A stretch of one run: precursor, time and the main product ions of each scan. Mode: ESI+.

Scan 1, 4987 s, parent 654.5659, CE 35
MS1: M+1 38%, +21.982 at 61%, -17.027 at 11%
strong (>30%): 550.499 355.376 410.419 549.637
medium (5-30%): 409.422 381.293 637.431 384.254 638.435 613.180 382.325 522.622
weak (<5%): 354.332 345.139 497.691 639.125 551.116 529.004 475.195 483.501 577.047 307.211 620.114 557.339 438.242 611.994 419.484 325.017 338.261 211.144 507.614 508.827 478.274 465.048 251.255 491.261

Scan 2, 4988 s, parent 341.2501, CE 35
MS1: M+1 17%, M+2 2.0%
strong (>30%): 323.297
weak (<5%): 247.214 305.338 161.061 146.990 203.139 135.117 299.290 120.933 189.154 108.951

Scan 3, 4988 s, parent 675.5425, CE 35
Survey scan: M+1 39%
strong (>30%): 658.452 657.616 535.569
medium (5-30%): 654.754 545.541 520.624 515.736 659.300 590.301 543.323 610.933 638.472 661.009 630.217 389.076 457.495 665.172 602.325
weak (<5%): 286.021 475.229 281.014 353.143 599.522 427.480

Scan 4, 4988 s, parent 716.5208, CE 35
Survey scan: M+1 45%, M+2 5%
strong (>30%): 575.549
medium (5-30%): 574.520 699.499
weak (<5%): 601.834 680.977 533.299 452.067 698.742 664.419 367.240 585.084 567.711 599.600 595.370 611.407 437.224

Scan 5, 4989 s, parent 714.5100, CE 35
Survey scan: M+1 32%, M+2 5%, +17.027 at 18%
strong (>30%): 573.518
weak (<5%): 655.549 523.594 695.696 351.335 471.563 350.176 696.672 364.430 667.416

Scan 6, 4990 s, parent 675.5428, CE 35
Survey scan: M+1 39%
strong (>30%): 657.461 418.162 658.591
medium (5-30%): 633.138 539.193

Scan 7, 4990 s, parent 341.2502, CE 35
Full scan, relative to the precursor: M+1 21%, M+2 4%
strong (>30%): 323.255
weak (<5%): 247.147 161.063 135.103 174.997 189.000 146.914 299.258 148.960

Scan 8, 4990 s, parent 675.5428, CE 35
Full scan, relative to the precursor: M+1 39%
strong (>30%): 657.605 535.518 658.448
medium (5-30%): 559.505 515.652 420.723 599.294 534.500 589.489 572.378 551.096 540.916 363.232 417.893 268.129
weak (<5%): 487.395 411.152 349.306 659.206

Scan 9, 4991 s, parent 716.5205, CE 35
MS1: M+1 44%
strong (>30%): 575.670 575.058
weak (<5%): 699.560 568.355 594.988 681.071 684.531 357.955 548.940 291.789 301.263 697.771 434.468 205.221 700.307 611.615 609.597 370.221 666.968 581.084

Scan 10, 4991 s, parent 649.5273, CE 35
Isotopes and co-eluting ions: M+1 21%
strong (>30%): 184.099 631.500 508.345
medium (5-30%): 571.364 466.851 535.219 617.511 632.507 498.219 531.183 389.129 227.104 520.398 529.048 233.129
weak (<5%): 589.496 393.482 264.780

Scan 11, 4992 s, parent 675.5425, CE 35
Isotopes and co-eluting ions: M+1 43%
strong (>30%): 657.467
medium (5-30%): 573.837 598.156 608.118 642.218 425.061 401.117 491.163
weak (<5%): 565.135 615.888

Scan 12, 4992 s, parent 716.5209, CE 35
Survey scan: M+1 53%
strong (>30%): 575.614
medium (5-30%): 574.604 699.093
weak (<5%): 657.508 697.778 656.678 688.523 712.518 505.185

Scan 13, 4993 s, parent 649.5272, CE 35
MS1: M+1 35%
strong (>30%): 353.180 323.036 604.284
medium (5-30%): 631.937

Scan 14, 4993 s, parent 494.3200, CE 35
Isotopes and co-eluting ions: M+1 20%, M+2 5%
strong (>30%): 476.472
medium (5-30%): 184.028
weak (<5%): 475.481 439.053 221.027 415.324 353.181 271.879

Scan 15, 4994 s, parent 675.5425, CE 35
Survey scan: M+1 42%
strong (>30%): 657.551 658.191
medium (5-30%): 474.499 337.283 551.047 499.979 440.380
weak (<5%): 365.378

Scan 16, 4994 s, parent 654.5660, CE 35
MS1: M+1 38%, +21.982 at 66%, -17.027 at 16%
strong (>30%): 549.595 355.330 409.389
medium (5-30%): 383.469 637.558 381.283 507.544 636.639
weak (<5%): 508.513 521.613 490.279 619.580 381.900 461.863 439.529 525.724

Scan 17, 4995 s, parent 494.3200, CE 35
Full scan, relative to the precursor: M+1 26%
strong (>30%): 476.422
medium (5-30%): 184.081
weak (<5%): 411.242 258.257 237.012 404.167

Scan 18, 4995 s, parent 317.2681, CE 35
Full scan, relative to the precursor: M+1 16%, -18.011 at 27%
strong (>30%): 299.170 300.174
medium (5-30%): 253.001 270.857 281.032 139.951 257.292 121.004
weak (<5%): 177.002 272.890 158.064 229.274 213.114 272.004

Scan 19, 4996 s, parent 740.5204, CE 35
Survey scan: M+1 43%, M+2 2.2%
strong (>30%): 599.528

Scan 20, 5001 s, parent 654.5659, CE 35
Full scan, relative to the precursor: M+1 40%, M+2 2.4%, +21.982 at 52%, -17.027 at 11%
strong (>30%): 549.451 355.355
medium (5-30%): 409.421 637.678 381.322 636.709 507.578 472.465 437.507
weak (<5%): 556.494 491.444 467.778 462.766 321.269 537.940 521.379 265.160 508.524 625.537 493.144 426.359 203.938 528.197 489.779

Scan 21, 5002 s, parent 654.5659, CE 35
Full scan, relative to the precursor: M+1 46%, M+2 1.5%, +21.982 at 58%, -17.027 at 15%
strong (>30%): 355.352 549.493 409.407
medium (5-30%): 383.418 637.593 381.339 507.462 636.761
weak (<5%): 521.493 411.500 281.276 301.316 541.759 329.126 467.778 265.197 437.502 618.711 313.280 461.484 510.290 605.401

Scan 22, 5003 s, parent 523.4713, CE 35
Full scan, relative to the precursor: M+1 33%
strong (>30%): 338.414 505.361
medium (5-30%): 337.352 238.837 488.326 514.577 469.332 223.078 182.925
weak (<5%): 506.005 423.414 388.012 487.270 310.745

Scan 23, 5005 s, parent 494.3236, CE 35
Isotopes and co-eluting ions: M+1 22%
strong (>30%): 476.461
medium (5-30%): 184.061
weak (<5%): 477.576 415.201 196.971 448.504 445.163 453.987 458.475 410.352

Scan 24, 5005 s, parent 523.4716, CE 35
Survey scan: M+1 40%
strong (>30%): 505.224 393.012 483.257 210.934 337.398 327.153
medium (5-30%): 344.209 239.244 413.510 391.186 335.258 505.847 347.139 488.358

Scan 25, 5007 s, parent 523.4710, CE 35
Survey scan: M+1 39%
strong (>30%): 338.408
medium (5-30%): 505.226 337.357 210.940 399.305 293.221 384.444 514.479 325.107 478.270 513.655 493.955 239.276 487.095
weak (<5%): 451.423 480.840 455.412 244.969 425.522 463.277 506.504 236.949 183.106 494.733 311.022 220.879

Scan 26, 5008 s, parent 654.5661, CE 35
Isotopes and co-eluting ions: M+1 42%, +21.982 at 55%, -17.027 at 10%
strong (>30%): 550.588 356.288 355.401 410.430 549.880 409.468 382.431
medium (5-30%): 638.558 383.456 543.270 522.705 493.874 326.299
weak (<5%): 346.295 637.377 439.695 482.163 585.520 447.502 465.982 419.143 509.452 555.233 614.247 367.402 508.439 461.419 437.325

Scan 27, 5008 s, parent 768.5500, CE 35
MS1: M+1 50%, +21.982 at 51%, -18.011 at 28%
strong (>30%): 627.642
weak (<5%): 626.467

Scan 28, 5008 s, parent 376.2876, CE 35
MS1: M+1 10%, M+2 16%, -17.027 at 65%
strong (>30%): 358.887 341.294 357.820
medium (5-30%): 364.707 327.352 337.856 366.884 353.298 355.241 209.162 321.283 296.174 143.068
weak (<5%): 271.042 301.301 280.101 239.127 197.139 283.305 133.110 306.383 334.927 201.919 291.127

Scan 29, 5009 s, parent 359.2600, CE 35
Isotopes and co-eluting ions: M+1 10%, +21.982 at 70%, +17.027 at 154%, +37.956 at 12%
strong (>30%): 341.397
medium (5-30%): 340.779 265.335 247.210 233.083 227.927
weak (<5%): 219.063 318.147 342.184 257.014 266.903 205.064 197.246 187.068 323.323 184.134

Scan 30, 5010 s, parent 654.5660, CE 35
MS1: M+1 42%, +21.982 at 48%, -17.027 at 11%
strong (>30%): 550.589 356.349 549.484 410.465
medium (5-30%): 355.322 382.387 384.351 638.501 399.410 598.742 619.639 381.416 539.148 613.868 637.363 211.071
weak (<5%): 626.776 521.718 329.213 498.545 606.932 469.059 401.157 535.403 352.935 369.328

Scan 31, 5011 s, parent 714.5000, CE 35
strong (>30%): 573.610
medium (5-30%): 350.228 696.491 540.980 695.442 351.278 503.386
weak (<5%): 669.480 583.183 364.305 606.474 684.283 201.143 671.767 682.616 414.783 429.459 384.375 600.469 564.736

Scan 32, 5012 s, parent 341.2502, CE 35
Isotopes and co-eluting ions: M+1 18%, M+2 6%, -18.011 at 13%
strong (>30%): 323.262
weak (<5%): 203.063 108.984 160.987 120.898 299.278 157.014 135.055 305.257 149.120 231.160 285.197 168.993 245.208

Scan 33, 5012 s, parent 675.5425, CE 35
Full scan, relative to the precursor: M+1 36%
strong (>30%): 657.586 658.466 535.594 667.768
medium (5-30%): 545.116 648.113 569.149 435.326 560.920 588.755 498.944 512.610 659.250 382.306 433.974 572.449 579.313 365.122 599.199 640.292 337.955 442.529
weak (<5%): 336.172

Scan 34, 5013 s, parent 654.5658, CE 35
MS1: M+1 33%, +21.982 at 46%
strong (>30%): 550.655 356.398 355.312 409.347 549.718
medium (5-30%): 638.592 382.372 410.463 384.380 381.453 383.439 637.453
weak (<5%): 522.895 570.130 542.088 421.878 508.738 564.044 613.499 411.728 529.252 365.227 602.028 547.792 447.361 636.321 225.171 211.111 397.358 529.867 255.150 551.692 619.375 484.234 521.521

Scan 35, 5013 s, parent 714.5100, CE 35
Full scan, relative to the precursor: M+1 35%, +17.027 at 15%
strong (>30%): 573.565
medium (5-30%): 696.312 668.062 595.699
weak (<5%): 352.173 604.774 376.397 408.271 670.397 678.276 437.886 697.349 311.352 486.233 695.499 671.232 455.322 350.312 266.953 556.743 419.748

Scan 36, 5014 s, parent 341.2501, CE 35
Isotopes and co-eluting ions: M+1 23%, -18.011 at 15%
strong (>30%): 323.266
weak (<5%): 247.245 305.262 135.022 245.188 231.210 203.185 217.058 161.066 146.967 156.991 211.119 121.087 299.318 165.120

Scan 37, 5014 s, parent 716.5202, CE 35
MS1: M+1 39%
strong (>30%): 575.544
medium (5-30%): 574.419 699.201
weak (<5%): 671.026 698.161 462.685 688.502 359.198 693.008 563.400 544.293 656.484 501.601 576.509 567.482

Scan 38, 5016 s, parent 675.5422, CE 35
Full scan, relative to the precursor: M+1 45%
strong (>30%): 328.221 497.708 503.345
medium (5-30%): 222.097 657.537

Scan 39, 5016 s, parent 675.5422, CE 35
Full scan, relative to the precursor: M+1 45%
strong (>30%): 658.134
medium (5-30%): 553.994 535.641 631.926 493.793 610.616 647.540 594.057 460.832 308.056 527.233 658.983 337.172 636.483
weak (<5%): 503.605 505.045 335.413 641.022 444.344 429.462 597.175 237.234 577.454 640.334 428.272 602.759 614.378 191.186 599.094 478.225 622.191 550.624 559.376 460.130

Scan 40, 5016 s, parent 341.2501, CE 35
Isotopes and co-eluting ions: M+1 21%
strong (>30%): 323.297
weak (<5%): 247.233 305.346 203.012 231.082 161.083 120.951 109.043 217.233 175.000 172.869 146.882 135.056 245.197 295.280

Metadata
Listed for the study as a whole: food metagenome, blank sample
Mass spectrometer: LTQ-FT (Thermo Fisher Scientific)
Run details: food: Cheeses (processed); organism: food metagenome
Title: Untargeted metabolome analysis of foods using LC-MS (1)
